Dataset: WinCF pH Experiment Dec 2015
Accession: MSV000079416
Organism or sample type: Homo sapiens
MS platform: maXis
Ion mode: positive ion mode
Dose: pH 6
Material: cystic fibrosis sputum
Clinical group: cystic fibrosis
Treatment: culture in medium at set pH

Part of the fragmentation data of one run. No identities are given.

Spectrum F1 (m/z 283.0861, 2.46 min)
| Ion m/z | norm. int. |
| --- | --- |
| 119.0374 | 92 |
| 123.1147 | 110 |
| 127.9480 | 48 |
| 136.0620 | 999 |
| 137.0619 | 109 |
| 137.1304 | 55 |
| 152.0530 | 87 |
| 178.0436 | 47 |
| 193.1328 | 52 |
| 197.0142 | 51 |
| 207.9804 | 47 |
| 212.1407 | 53 |
| 227.0173 | 85 |
| 238.1228 | 53 |
| 241.0473 | 55 |
| 244.1746 | 57 |
| 257.2455 | 52 |
| 281.0536 | 51 |

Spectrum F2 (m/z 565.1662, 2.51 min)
| Ion m/z | norm. int. |
| --- | --- |
| 112.0489 | 57 |
| 119.0436 | 62 |
| 136.0618 | 999 |
| 143.0783 | 91 |
| 191.9771 | 50 |
| 216.0864 | 103 |
| 235.0972 | 52 |
| 301.1328 | 58 |
| 324.8931 | 54 |
| 332.0727 | 172 |
| 338.6663 | 52 |
| 357.0696 | 47 |
| 386.6735 | 53 |
| 387.1818 | 50 |
| 396.1793 | 49 |
| 430.1148 | 66 |
| 433.9767 | 49 |
| 442.1272 | 48 |

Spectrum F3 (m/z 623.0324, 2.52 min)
| Ion m/z | norm. int. |
| --- | --- |
| 112.0525 | 376 |
| 136.0641 | 512 |
| 143.0855 | 382 |
| 168.0606 | 330 |
| 180.0902 | 387 |
| 224.1095 | 366 |
| 270.1147 | 330 |
| 370.1009 | 361 |
| 389.0146 | 366 |
| 409.0667 | 356 |
| 474.9720 | 345 |
| 475.9994 | 471 |
| 477.9965 | 638 |
| 478.9532 | 434 |
| 478.9836 | 502 |
| 493.7354 | 324 |
| 540.0068 | 533 |
| 623.0281 | 999 |

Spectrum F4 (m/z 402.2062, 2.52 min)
| Ion m/z | norm. int. |
| --- | --- |
| 112.0511 | 999 |
| 120.0837 | 138 |
| 125.0683 | 142 |
| 127.0831 | 147 |
| 129.1009 | 429 |
| 130.1057 | 142 |
| 136.0734 | 160 |
| 169.1395 | 135 |
| 171.1413 | 156 |
| 173.0613 | 171 |
| 189.1042 | 147 |
| 213.0858 | 142 |
| 287.9869 | 149 |
| 301.1860 | 138 |
| 306.9003 | 135 |
| 331.1902 | 171 |
| 361.1910 | 149 |
| 383.2295 | 140 |

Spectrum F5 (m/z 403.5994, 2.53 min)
| Ion m/z | norm. int. |
| --- | --- |
| 112.0502 | 999 |
| 122.9917 | 147 |
| 130.1021 | 154 |
| 145.0994 | 152 |
| 152.0555 | 279 |
| 169.0593 | 154 |
| 192.0738 | 260 |
| 203.1071 | 159 |
| 232.1255 | 145 |
| 243.1165 | 152 |
| 253.1429 | 161 |
| 258.1358 | 166 |
| 293.0363 | 157 |
| 308.0645 | 154 |
| 339.6619 | 161 |
| 352.6544 | 150 |
| 371.2336 | 161 |
| 374.6733 | 168 |

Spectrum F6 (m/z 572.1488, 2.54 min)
| Ion m/z | norm. int. |
| --- | --- |
| 126.0662 | 123 |
| 135.0295 | 140 |
| 136.0619 | 227 |
| 142.0909 | 154 |
| 152.0558 | 999 |
| 189.0856 | 155 |
| 195.1131 | 118 |
| 199.1097 | 133 |
| 227.1102 | 127 |
| 234.1014 | 119 |
| 328.1653 | 123 |
| 355.1675 | 119 |
| 376.0830 | 129 |
| 441.1786 | 123 |
| 446.1572 | 125 |
| 460.2876 | 121 |
| 521.7010 | 118 |
| 522.1597 | 131 |

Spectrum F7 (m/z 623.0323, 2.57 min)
| Ion m/z | norm. int. |
| --- | --- |
| 101.0711 | 257 |
| 112.0525 | 257 |
| 136.0610 | 402 |
| 138.0600 | 320 |
| 152.0547 | 402 |
| 170.0999 | 238 |
| 185.0961 | 261 |
| 204.0855 | 242 |
| 333.9414 | 209 |
| 346.1996 | 220 |
| 348.0645 | 220 |
| 364.0524 | 220 |
| 407.0224 | 242 |
| 415.9688 | 220 |
| 537.2941 | 231 |
| 540.0103 | 503 |
| 583.5201 | 235 |
| 623.0302 | 999 |

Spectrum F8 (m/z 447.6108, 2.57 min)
| Ion m/z | norm. int. |
| --- | --- |
| 102.0587 | 144 |
| 112.0519 | 216 |
| 116.0790 | 156 |
| 136.0610 | 999 |
| 137.0629 | 309 |
| 138.0841 | 160 |
| 152.0546 | 892 |
| 187.0727 | 158 |
| 194.0565 | 156 |
| 216.0852 | 223 |
| 217.0864 | 179 |
| 243.1358 | 202 |
| 309.1538 | 151 |
| 319.0145 | 160 |
| 329.1887 | 151 |
| 340.8535 | 151 |
| 348.0738 | 144 |
| 388.8887 | 163 |

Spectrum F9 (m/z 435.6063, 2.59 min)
| Ion m/z | norm. int. |
| --- | --- |
| 101.1091 | 129 |
| 112.0503 | 999 |
| 113.0598 | 140 |
| 126.0527 | 206 |
| 136.0601 | 331 |
| 146.1020 | 125 |
| 152.0572 | 304 |
| 161.0598 | 208 |
| 187.1056 | 131 |
| 210.0957 | 135 |
| 216.0852 | 262 |
| 217.0901 | 137 |
| 232.0802 | 256 |
| 235.1427 | 131 |
| 338.1102 | 125 |
| 348.1480 | 127 |
| 355.7071 | 140 |
| 433.1939 | 144 |

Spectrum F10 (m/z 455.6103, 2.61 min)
| Ion m/z | norm. int. |
| --- | --- |
| 110.0722 | 141 |
| 126.0543 | 225 |
| 136.0622 | 346 |
| 152.0566 | 999 |
| 167.0852 | 130 |
| 169.0541 | 141 |
| 181.0589 | 136 |
| 186.0855 | 134 |
| 197.1342 | 128 |
| 211.1401 | 134 |
| 216.0909 | 479 |
| 229.1549 | 153 |
| 242.1257 | 136 |
| 268.1220 | 256 |
| 289.0819 | 126 |
| 313.1198 | 151 |
| 370.1160 | 132 |
| 402.0766 | 128 |

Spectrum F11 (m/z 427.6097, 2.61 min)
| Ion m/z | norm. int. |
| --- | --- |
| 95.0271 | 149 |
| 100.0505 | 138 |
| 112.0490 | 668 |
| 136.0624 | 999 |
| 140.0792 | 145 |
| 147.1105 | 164 |
| 152.0555 | 331 |
| 212.0973 | 136 |
| 215.0227 | 147 |
| 286.1656 | 136 |
| 327.0068 | 138 |
| 332.0733 | 186 |
| 333.1356 | 136 |
| 336.1903 | 190 |
| 343.1145 | 143 |
| 344.1721 | 138 |
| 357.1994 | 164 |
| 364.6521 | 154 |

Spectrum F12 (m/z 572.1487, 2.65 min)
| Ion m/z | norm. int. |
| --- | --- |
| 135.0341 | 116 |
| 136.0629 | 176 |
| 147.0840 | 156 |
| 152.0563 | 999 |
| 153.0542 | 160 |
| 156.0723 | 97 |
| 189.0881 | 121 |
| 200.9962 | 135 |
| 207.0822 | 135 |
| 216.0845 | 100 |
| 263.1100 | 119 |
| 282.1044 | 102 |
| 294.1808 | 107 |
| 305.1023 | 133 |
| 327.9985 | 151 |
| 328.9075 | 98 |
| 359.1572 | 111 |
| 405.6881 | 100 |
